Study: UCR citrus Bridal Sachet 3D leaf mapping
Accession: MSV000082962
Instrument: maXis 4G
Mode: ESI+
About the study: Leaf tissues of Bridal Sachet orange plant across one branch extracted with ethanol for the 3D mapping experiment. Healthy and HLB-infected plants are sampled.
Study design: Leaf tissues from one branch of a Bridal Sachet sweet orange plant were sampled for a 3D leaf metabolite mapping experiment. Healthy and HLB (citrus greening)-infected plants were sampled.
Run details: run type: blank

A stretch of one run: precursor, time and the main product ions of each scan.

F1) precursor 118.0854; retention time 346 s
115.213:8 118.085:100

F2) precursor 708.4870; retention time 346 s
89.061:5 131.076:4 151.083:6 169.078:3 191.106:3 218.183:4 219.117:4 233.192:8 265.084:4 277.212:4 278.221:3 302.952:3 354.910:3 385.215:3 402.872:3 435.239:4 499.903:3 528.228:5 568.387:4 691.464:24 692.472:13 708.493:100

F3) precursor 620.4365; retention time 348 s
89.061:9 117.073:5 121.066:8 133.087:8 165.091:18 177.112:7 221.140:9 233.190:17 234.193:7 247.947:7 276.250:5 277.206:5 279.157:11 321.272:6 341.188:5 413.071:5 418.938:6 540.008:5 546.818:5 603.416:24 605.376:6 620.438:100

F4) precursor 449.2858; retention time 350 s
132.982:4 188.066:5 209.118:6 210.119:8 223.101:5 255.136:8 319.012:5 336.201:5 337.158:15 356.836:6 358.904:4 359.096:5 363.994:5 372.937:7 386.971:5 390.895:7 396.220:8 397.992:5 405.926:5 411.004:4 433.938:6 449.287:100

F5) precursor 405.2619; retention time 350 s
87.045:49 147.000:66 196.944:47 196.992:47 231.928:79 236.889:45 237.114:66 242.960:100 250.946:40 259.944:40 269.013:60 271.083:43 273.014:55 277.021:36 315.959:49 321.012:26 328.968:55 332.864:47 403.069:32 403.186:30 403.486:28

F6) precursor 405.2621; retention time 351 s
155.030:7 171.037:7 183.082:5 184.165:8 210.943:6 223.075:9 266.967:11 293.900:4 314.939:9 318.977:6 323.000:6 324.179:5 337.931:8 345.199:6 350.019:6 356.997:6 362.924:4 364.127:9 387.093:6 402.045:5 405.260:100

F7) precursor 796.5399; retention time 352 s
133.089:13 133.101:13 147.081:12 175.105:15 188.027:13 233.186:16 235.982:10 259.207:11 277.208:20 344.990:12 419.223:10 460.008:14 492.717:11 514.009:10 564.844:9 572.907:9 612.969:10 629.028:9 664.779:11 779.536:14 780.537:22 796.548:100

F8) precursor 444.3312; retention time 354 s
89.057:15 121.061:7 133.086:8 167.100:10 191.104:6 229.916:7 234.191:7 277.211:10 285.887:8 315.177:49 317.196:7 348.970:8 378.912:6 380.930:7 386.438:7 399.002:7 406.428:10 422.908:6 427.303:100 428.309:21 429.316:9 444.334:31

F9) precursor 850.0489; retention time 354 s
195.125:10 212.923:9 245.939:21 248.910:10 299.917:10 305.132:10 383.939:9 432.949:12 471.931:10 529.774:10 564.846:9 590.931:11 627.263:10 658.649:12 666.470:10 675.974:21 724.918:10 784.055:12 807.998:100 809.003:24 846.533:22 850.045:39

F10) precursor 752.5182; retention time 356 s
133.082:5 133.096:4 147.085:4 160.120:3 189.073:4 227.067:3 233.185:7 235.196:4 243.017:4 259.204:4 336.934:6 454.880:4 492.869:4 645.503:4 650.494:4 679.091:4 687.706:3 688.797:3 735.488:15 736.506:7 749.118:4 752.515:100

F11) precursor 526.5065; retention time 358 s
149.012:6 167.025:12 232.126:3 252.165:3 290.023:3 371.404:3 414.434:3 420.917:3 421.004:3 438.972:3 446.378:3 446.440:4 450.912:3 465.996:3 466.873:3 481.048:3 489.502:3 495.827:3 504.501:3 515.366:4 523.812:3 526.505:100

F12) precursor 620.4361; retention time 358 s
89.057:7 121.063:4 123.071:4 133.086:6 165.089:9 175.103:4 233.184:13 235.132:9 253.148:5 260.174:5 265.160:5 277.232:4 332.963:6 447.247:4 492.851:5 505.892:4 533.507:6 534.782:4 583.115:5 603.408:37 604.406:4 620.436:100

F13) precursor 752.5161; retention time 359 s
89.060:9 123.084:9 147.076:8 149.098:6 165.091:7 180.922:7 192.114:7 233.190:20 234.203:7 254.969:7 259.202:11 259.934:8 277.213:11 278.225:8 480.958:11 522.750:9 622.763:7 640.658:9 711.872:9 735.509:9 736.477:8 752.516:100

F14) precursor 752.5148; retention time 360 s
89.060:10 119.051:7 121.064:13 130.996:8 131.072:7 133.087:20 177.116:9 193.104:7 203.128:7 233.191:20 277.219:23 278.219:8 279.159:6 357.914:7 378.079:7 553.304:8 568.024:6 671.819:7 710.989:6 711.943:6 735.470:12 752.509:100

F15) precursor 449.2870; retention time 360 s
166.093:6 170.883:3 187.034:6 215.017:8 246.975:5 256.951:4 372.897:5 388.995:3 396.244:4 401.966:4 405.726:3 449.287:100

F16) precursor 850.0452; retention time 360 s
82.946:12 151.009:14 164.935:16 210.098:13 266.924:10 299.927:16 339.943:10 448.823:9 567.297:10 647.797:15 675.986:18 693.974:12 736.798:10 781.995:13 785.253:17 807.998:100 809.000:27 809.994:27 846.519:19 847.504:11 848.507:14 850.056:21

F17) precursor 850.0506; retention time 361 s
272.984:11 314.844:11 316.208:11 321.925:11 331.166:11 358.940:12 370.957:11 550.755:13 550.892:12 563.969:11 624.800:13 625.839:13 665.792:11 693.996:13 808.005:100 808.327:11 809.016:15 810.016:12 836.017:18 846.549:20 847.525:24 850.046:20

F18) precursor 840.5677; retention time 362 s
87.035:10 89.060:23 107.087:9 121.061:11 136.083:15 177.106:10 207.137:20 235.115:13 280.160:12 299.965:14 404.883:13 419.834:9 486.820:9 582.891:13 667.806:9 694.693:10 705.771:13 719.850:13 747.059:10 775.364:15 823.550:23 840.565:100

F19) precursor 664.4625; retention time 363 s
89.062:9 105.019:3 119.046:2 133.085:4 148.083:2 233.190:10 234.190:2 235.126:3 277.216:7 279.158:4 321.243:7 328.131:3 365.276:3 395.137:3 431.054:2 444.889:2 536.242:2 573.004:2 581.981:3 647.446:18 648.430:5 664.462:100

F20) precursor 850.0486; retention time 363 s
143.032:8 199.014:7 245.939:9 287.974:9 294.907:8 297.954:10 304.939:7 341.137:7 451.963:8 563.963:12 650.899:10 675.975:8 676.951:11 692.952:8 745.907:9 808.002:100 808.988:12 845.526:9 846.463:15 846.536:10 847.501:9 850.057:24

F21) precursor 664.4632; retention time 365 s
89.058:2 119.050:3 133.087:2 148.080:2 149.094:3 150.060:2 177.116:2 233.196:5 277.191:2 277.218:7 303.230:2 309.190:2 348.891:2 361.231:2 471.961:2 535.312:3 638.085:2 647.441:9 648.432:7 649.453:3 662.175:2 664.463:100

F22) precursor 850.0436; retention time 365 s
132.996:9 159.092:8 175.991:9 235.977:9 246.917:9 268.910:8 319.925:14 339.927:8 392.880:9 431.941:8 471.978:11 543.960:11 592.771:9 630.711:9 675.983:21 739.047:11 739.818:16 745.090:8 807.998:100 809.001:12 846.522:12 850.044:24

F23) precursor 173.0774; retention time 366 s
89.053:9 99.005:7 132.001:7 143.998:14 148.972:10 154.132:8 161.032:8 161.064:8 167.019:11 168.026:8 169.061:11 173.077:100

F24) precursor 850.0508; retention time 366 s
132.988:10 175.988:8 227.919:6 232.921:9 306.971:7 313.202:8 366.915:6 451.209:7 517.061:10 565.842:7 591.846:7 652.904:6 675.974:11 717.875:7 718.855:7 729.430:7 807.998:100 808.060:17 808.993:16 846.476:9 846.539:17 850.049:20

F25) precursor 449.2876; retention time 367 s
227.143:6 252.950:4 263.121:5 277.223:6 318.212:6 335.086:4 356.895:4 357.899:3 383.914:4 386.743:7 390.018:4 401.085:3 401.133:2 407.047:5 408.029:5 421.129:3 423.370:5 443.810:2 446.113:3 449.287:100

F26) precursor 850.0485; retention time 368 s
96.921:9 198.182:10 238.968:7 245.930:6 249.899:7 273.154:7 299.925:14 331.170:7 393.138:10 454.318:12 492.025:7 506.982:7 507.797:7 514.818:7 534.884:7 807.998:100 809.005:14 809.070:7 846.535:20 847.464:8 847.529:9 850.054:23

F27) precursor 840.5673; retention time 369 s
129.050:12 133.088:16 147.081:20 218.075:8 277.211:15 279.207:9 288.940:9 307.167:7 328.217:9 399.965:8 504.835:7 511.905:9 521.806:7 602.651:8 627.959:9 673.936:7 730.673:8 756.042:8 757.450:8 823.544:18 837.073:12 840.578:100

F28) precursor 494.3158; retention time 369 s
171.061:7 177.113:9 219.093:9 239.141:9 283.123:9 288.919:7 324.917:6 373.003:10 373.216:7 385.110:7 420.904:5 427.890:7 432.170:7 436.999:8 441.901:8 441.963:8 446.921:10 464.420:16 472.902:9 487.821:9 491.263:6 494.316:100

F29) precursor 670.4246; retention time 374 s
135.079:9 143.095:8 204.099:7 220.119:11 233.193:17 243.122:9 328.859:7 344.893:10 374.940:9 396.945:7 419.216:9 433.117:7 491.538:8 525.141:7 564.922:7 566.951:7 579.729:7 598.332:7 598.388:8 627.848:11 650.445:13 670.420:100

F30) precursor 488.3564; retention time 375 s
89.058:12 133.087:14 134.087:5 149.093:9 164.989:5 165.088:7 173.056:5 175.978:8 217.169:5 233.190:11 276.942:7 279.152:5 348.383:6 359.200:34 360.213:12 432.192:5 471.288:19 471.332:100 472.340:41 473.316:8 486.826:6 488.353:45
